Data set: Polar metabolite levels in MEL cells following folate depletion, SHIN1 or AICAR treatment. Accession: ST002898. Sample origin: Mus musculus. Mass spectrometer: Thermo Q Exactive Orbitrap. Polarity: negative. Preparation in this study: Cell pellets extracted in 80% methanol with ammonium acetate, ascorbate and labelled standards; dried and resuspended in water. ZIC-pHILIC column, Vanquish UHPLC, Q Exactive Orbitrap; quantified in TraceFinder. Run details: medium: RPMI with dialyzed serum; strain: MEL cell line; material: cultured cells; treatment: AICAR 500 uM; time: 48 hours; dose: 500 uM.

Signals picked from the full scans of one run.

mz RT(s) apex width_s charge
132.056 24 1.3e6 7 1
107.036 34 1.4e6 6 -
94.980 55 4.1e6 19 -
94.980 71 4.3e6 15 -
106.041 97 5.3e6 13 1
107.036 97 2.2e6 13 -
132.057 97 2.1e6 12 1
145.052 97 1.4e6 10 1
148.051 97 1.2e6 13 1
163.062 97 1.1e6 12 -
819.521 99 1.2e6 12 1
885.553 100 1.9e6 16 1
865.506 100 1.5e6 10 1
298.943 108 3.6e7 9 1
265.147 108 2.4e6 9 1
374.245 109 1.1e7 12 1
255.232 109 6.7e6 12 1
283.264 109 3.4e6 12 1
820.573 109 1.6e6 26 1
792.543 109 1.5e6 17 1
131.036 121 1.1e6 22 -
157.123 122 9.4e6 7 1
165.041 122 3.1e6 7 1
171.139 122 2.3e6 12 1
333.091 123 1.5e6 7 1
192.049 123 1.2e6 7 1
109.040 126 6.2e6 14 1
143.108 126 4.7e6 13 1
132.057 126 3.3e6 22 1
107.036 126 3.0e6 22 -
83.025 126 2.7e6 10 1
148.051 126 2.2e6 20 1
163.062 126 2.0e6 20 1
136.051 126 1.8e6 20 -
134.036 126 1.4e6 22 1
91.030 126 1.4e6 13 -
122.036 126 1.3e6 22 -
123.056 126 1.2e6 14 1
307.112 129 5.2e6 10 1
106.041 131 1.6e7 13 1
145.052 131 2.0e6 22 -
242.176 131 2.0e6 9 1
121.052 131 1.7e6 22 -
171.067 131 1.4e6 23 -
120.056 131 1.3e6 20 1
130.041 131 1.2e6 19 -
89.024 131 1.2e6 9 -
129.092 133 1.2e7 6 1
94.980 133 5.3e6 68 -
262.056 133 4.9e6 7 1
158.046 133 2.3e6 7 -
216.051 135 1.5e7 7 1
156.030 135 5.4e6 6 1
184.025 135 2.3e6 7 1
188.056 135 1.5e6 7 -
115.076 136 8.9e6 7 1
202.035 136 2.1e6 12 1
221.066 136 1.5e6 27 -
228.015 138 3.8e6 12 1
212.020 138 1.4e6 13 1
145.014 138 1.1e6 13 -
99.009 139 4.2e6 12 1
240.051 142 2.3e6 22 -
182.046 142 1.7e6 16 1
201.040 146 5.7e6 16 1
192.066 158 4.9e6 24 -
94.980 158 4.7e6 23 -
275.040 158 2.0e6 14 1
91.022 159 2.3e6 10 -
144.030 161 1.3e6 9 -
125.035 162 1.9e7 10 1
245.030 164 4.4e6 10 1
94.980 172 5.4e6 7 -
256.046 172 2.5e6 7 -
186.040 172 1.7e6 17 1
161.009 172 1.6e6 24 1
204.051 172 1.2e6 21 1
105.019 174 2.3e7 14 1
144.030 174 4.2e6 17 1
75.009 174 1.6e6 10 -
84.009 174 1.4e6 17 -
106.041 175 6.4e6 7 -
133.014 178 1.3e6 16 -
75.009 182 1.5e6 10 -
172.025 182 1.5e6 11 1
155.046 182 1.4e6 14 1
101.061 182 1.1e6 20 -
205.035 184 2.1e7 13 1
419.064 184 1.9e7 9 1
157.014 184 1.7e7 10 1
129.019 184 1.6e7 10 1
121.029 184 7.7e6 17 -
190.035 184 5.0e6 13 1
418.067 184 4.6e6 9 -
114.019 184 3.6e6 17 1
231.031 184 3.0e6 6 1
111.008 184 2.9e6 10 -
107.036 184 2.9e6 9 1
99.009 184 2.7e6 11 1
173.009 184 2.6e6 11 1
132.056 184 1.9e6 9 1
115.003 184 1.7e6 13 -
145.052 184 1.5e6 9 -
85.029 184 1.2e6 14 -
148.051 184 1.2e6 9 1
121.052 184 1.2e6 9 -
405.048 184 1.2e6 10 1
122.036 184 1.1e6 7 -
114.019 191 1.2e6 14 -
101.032 192 2.7e6 11 -
259.045 194 9.3e6 13 1
174.040 194 7.7e6 24 1
158.009 194 4.6e6 23 1
176.056 194 2.4e6 13 1
353.049 194 2.3e6 16 1
110.024 194 1.7e6 9 1
110.024 198 1.8e6 7 1
215.019 198 1.2e6 17 1
89.024 200 4.6e6 6 -
99.009 200 4.4e6 6 -
187.024 202 5.3e7 14 1
111.009 202 4.7e6 16 1
130.998 202 1.9e6 19 -
321.063 205 3.6e6 11 1
283.057 205 1.5e6 19 1
135.030 207 6.7e7 9 1
99.009 207 2.0e7 6 1
89.024 207 1.9e7 6 1
191.019 207 1.2e7 10 1
395.046 207 1.1e7 16 1
188.020 207 8.0e6 26 1
119.035 207 7.6e6 11 1
94.980 207 6.1e6 44 -
105.019 207 6.0e6 13 1
307.084 207 2.7e6 6 1
383.046 207 2.6e6 9 1
379.069 207 1.6e6 9 1
315.035 207 1.6e6 29 1
155.994 207 1.6e6 7 1
159.030 207 1.4e6 16 1
75.009 207 1.4e6 4 -
72.993 207 1.3e6 17 -
117.019 208 2.5e7 13 1
161.009 208 1.3e7 14 1
71.014 208 5.7e6 14 1
235.045 208 5.3e6 13 1
89.024 211 1.8e7 10 -
75.009 214 1.2e6 6 -
99.009 215 1.5e7 6 -
106.041 215 9.9e6 6 1
203.019 217 5.5e7 17 1
145.014 217 1.1e7 20 1
123.056 217 3.8e6 9 1
153.067 217 3.5e6 11 1
212.020 217 2.6e6 13 1
392.047 217 2.4e6 9 1
121.040 217 2.1e6 13 1
335.079 217 2.0e6 9 1
154.014 217 1.8e6 9 1
127.003 217 1.6e6 14 1
115.003 217 1.6e6 27 -
135.056 217 1.4e6 26 -
424.073 217 1.2e6 16 1
103.003 221 7.7e6 10 -
111.056 221 5.8e6 17 1
119.035 221 1.4e6 6 -
316.067 222 5.5e6 24 1
94.980 227 5.9e6 10 -
103.003 228 1.6e7 14 -
345.046 228 2.3e6 20 1
250.056 228 2.1e6 26 1
129.019 230 6.1e6 11 1
185.009 230 4.9e6 22 -
175.024 230 2.8e6 27 1
334.078 230 2.7e6 32 -
75.009 234 4.2e6 10 -
132.056 234 2.1e6 24 -
109.040 235 3.2e6 30 1
145.052 235 2.0e6 9 -
83.025 235 1.5e6 26 -
220.046 243 4.0e6 47 1
144.030 243 2.1e6 32 -
160.025 243 2.1e6 47 -
75.009 244 2.0e7 7 -
103.003 244 1.4e7 7 -
75.009 250 5.8e7 6 -
103.003 250 3.9e7 4 -
245.030 250 1.2e6 17 1
156.030 251 4.5e6 30 -
132.056 251 2.3e6 20 -
107.036 253 3.4e6 14 1
148.051 253 1.4e6 42 1
163.062 253 1.3e6 33 1
131.036 253 1.3e6 7 -
122.036 253 1.2e6 27 -
136.051 253 1.2e6 16 -
134.036 253 1.2e6 27 -
130.041 253 1.1e6 7 -
75.009 255 8.0e7 6 -
103.003 257 7.5e7 6 -
346.078 257 1.9e6 13 -
104.007 261 4.1e6 10 -
154.998 261 3.7e6 13 1
94.980 261 3.3e6 7 -
121.052 261 1.5e6 10 -
76.012 263 4.3e6 9 -
72.993 263 3.0e6 11 -
200.020 263 1.8e6 30 -
75.009 264 1.8e8 11 1
422.094 264 3.0e6 13 -
451.053 264 1.9e6 6 -
75.009 268 1.6e8 4 -
89.024 268 1.2e7 4 -
103.003 273 1.8e8 10 1
219.014 273 3.3e6 13 1
215.067 273 3.0e6 11 1
277.020 273 2.2e6 11 1
422.094 273 2.1e6 11 -
409.026 273 1.2e6 9 -
89.024 275 2.8e7 7 -
130.998 275 3.4e6 13 -
142.998 275 2.0e6 13 1
75.009 277 2.2e8 11 -
363.037 277 1.8e7 7 1
72.993 277 1.1e7 7 -
275.021 277 4.7e6 7 -
411.041 277 4.0e6 7 1
74.001 277 2.4e6 7 -
77.013 277 1.8e6 13 -
274.025 277 1.4e6 7 -
251.040 277 1.2e6 13 -
103.007 277 1.2e6 10 -
133.014 278 1.4e7 9 1
106.041 278 1.3e7 6 1
379.015 278 3.3e6 9 1
129.019 278 3.1e6 14 -
83.025 278 1.4e6 14 -
71.014 280 1.0e7 9 -
154.998 280 1.2e6 11 -
89.024 284 5.5e7 16 1
99.009 284 3.9e6 16 1
115.003 285 1.2e7 13 1
71.014 285 7.8e6 6 1
186.040 285 2.4e6 9 1
117.019 287 5.3e7 16 1
221.030 287 4.8e7 13 1
451.053 287 2.7e7 7 1
443.067 287 2.1e7 9 1
363.037 287 1.9e7 6 1
149.045 287 1.2e7 13 1
189.004 287 1.0e7 7 1
261.042 287 7.3e6 13 -
135.030 287 7.1e6 9 1
450.057 287 6.6e6 7 -
94.980 287 5.4e6 10 -
362.041 287 4.8e6 6 -
99.009 287 4.3e6 4 1
275.021 287 4.2e6 9 1
161.009 287 3.8e6 11 -
465.049 287 3.3e6 9 1
565.085 287 2.8e6 7 1
218.103 287 2.5e6 13 1
190.035 287 2.3e6 14 1
335.062 287 1.7e6 14 1
480.079 287 1.6e6 7 1
421.043 287 1.4e6 7 1
250.056 288 2.4e6 17 1
173.009 288 2.2e6 32 1
142.014 288 2.0e6 13 1
106.041 290 3.5e6 4 -
71.014 293 9.1e6 14 -
101.024 293 6.7e6 11 1
105.019 293 3.4e6 13 -
174.099 294 7.6e6 19 -
94.980 294 6.0e6 56 -
164.071 294 4.5e6 14 1
99.009 294 4.3e6 14 -
103.003 294 3.8e6 11 -
260.045 294 2.0e6 13 1
137.035 294 1.6e6 26 1
83.014 294 1.1e6 17 -
101.024 297 4.1e6 9 -
89.024 298 1.8e7 7 -
106.041 298 6.0e6 10 -
316.067 311 4.4e6 9 1
105.019 311 4.2e6 35 1
334.078 311 1.5e6 30 1
202.035 311 1.3e6 33 1
135.031 317 4.4e6 19 1
75.009 317 2.0e6 32 -
130.087 328 1.5e7 17 1
147.030 328 7.1e6 14 1
137.104 328 6.4e6 19 -
89.024 328 4.9e6 23 -
175.024 328 2.8e6 79 1
247.063 328 2.8e6 6 -
109.040 328 2.6e6 30 1
107.036 328 2.4e6 12 -
146.046 328 1.6e6 53 -
132.056 328 1.5e6 32 -
127.051 328 1.4e6 12 1
257.089 340 2.8e7 17 1
125.047 340 5.8e6 17 1
99.009 340 1.3e6 6 -
89.024 343 4.0e6 9 -
112.988 363 1.3e6 14 -
89.024 365 3.8e6 13 -
267.073 368 1.9e6 19 1
411.041 368 1.2e6 30 -
391.032 372 1.2e6 26 -
111.009 375 2.2e6 20 1
129.019 376 1.1e7 35 1
191.019 376 7.2e6 45 1
89.024 376 5.9e6 36 -
173.009 376 4.6e6 32 1
233.030 376 3.3e6 30 1
147.030 376 2.2e6 33 -
99.009 376 2.1e6 37 -
142.998 376 2.0e6 30 -
190.035 376 1.8e6 35 1
363.037 376 1.5e6 30 -
112.988 376 1.5e6 6 1
347.025 376 1.4e6 27 1
177.040 376 1.2e6 32 1
111.009 380 1.8e6 16 -
392.047 383 2.6e6 30 1
200.020 385 4.2e6 43 1
254.015 385 3.4e6 58 1
355.052 385 2.5e6 27 1
112.988 385 1.3e6 14 -
261.042 385 1.2e6 43 1
163.025 386 8.8e6 51 1
89.024 386 5.7e6 9 1
89.024 398 6.0e6 19 -
89.024 411 2.6e6 6 -
154.998 437 3.9e7 11 1
111.020 437 2.2e7 11 1
128.035 437 1.4e7 14 1
127.003 437 9.1e6 11 1
375.057 437 7.8e6 9 1
269.077 437 5.1e6 11 1
111.009 437 3.3e6 11 1
75.008 437 2.9e6 9 -
187.015 437 2.1e6 9 -
271.026 437 1.9e6 7 -
122.085 437 1.8e6 16 -
116.071 437 1.8e6 16 1
343.041 437 1.3e6 9 -
141.019 437 1.2e6 11 -
187.024 440 3.4e8 9 1
175.024 440 7.9e7 11 1
159.010 440 4.5e7 9 1
155.009 440 3.7e7 11 1
169.014 440 2.5e7 9 1
158.014 440 1.1e7 9 -
331.041 440 8.7e6 9 1
159.030 440 7.4e6 11 1
89.024 440 5.1e6 7 -
363.057 440 4.3e6 9 1
203.019 440 2.7e6 11 -
304.067 440 2.5e6 11 1
223.045 440 2.3e6 9 -
157.025 440 1.6e6 11 -
143.035 440 1.3e6 9 -
186.017 440 1.3e6 11 -
142.998 442 1.5e7 11 1
147.030 442 2.0e6 23 -
101.024 442 1.3e6 14 -
133.014 442 1.2e6 9 -
114.056 444 1.1e7 18 1
161.009 444 6.3e6 11 1
120.070 444 1.9e6 14 -
375.038 444 1.7e6 9 -
337.041 444 1.5e6 11 -
115.003 446 2.7e7 11 1
130.998 446 1.6e6 14 -
191.019 449 2.3e7 14 1
129.019 449 1.2e7 14 1
391.032 449 2.2e6 9 1
205.035 451 3.6e6 11 1
228.998 451 2.9e6 14 -
383.046 451 1.5e6 11 -
105.019 453 4.5e7 7 -
145.014 453 4.7e6 16 -
305.032 453 4.0e6 9 1
94.980 453 4.0e6 16 -
245.077 453 2.2e6 14 1
190.094 456 4.8e6 11 -
180.066 456 4.5e6 14 1
352.088 456 4.0e6 34 -
174.040 456 2.1e6 16 1
261.061 456 1.9e6 16 1
217.035 456 1.5e6 11 -
105.014 458 1.2e6 14 -
106.022 462 1.9e7 14 -
107.023 462 4.6e6 16 -
105.024 462 1.2e6 16 -
341.018 465 4.2e6 16 1
105.023 465 3.5e6 14 -
105.022 465 2.7e6 16 -
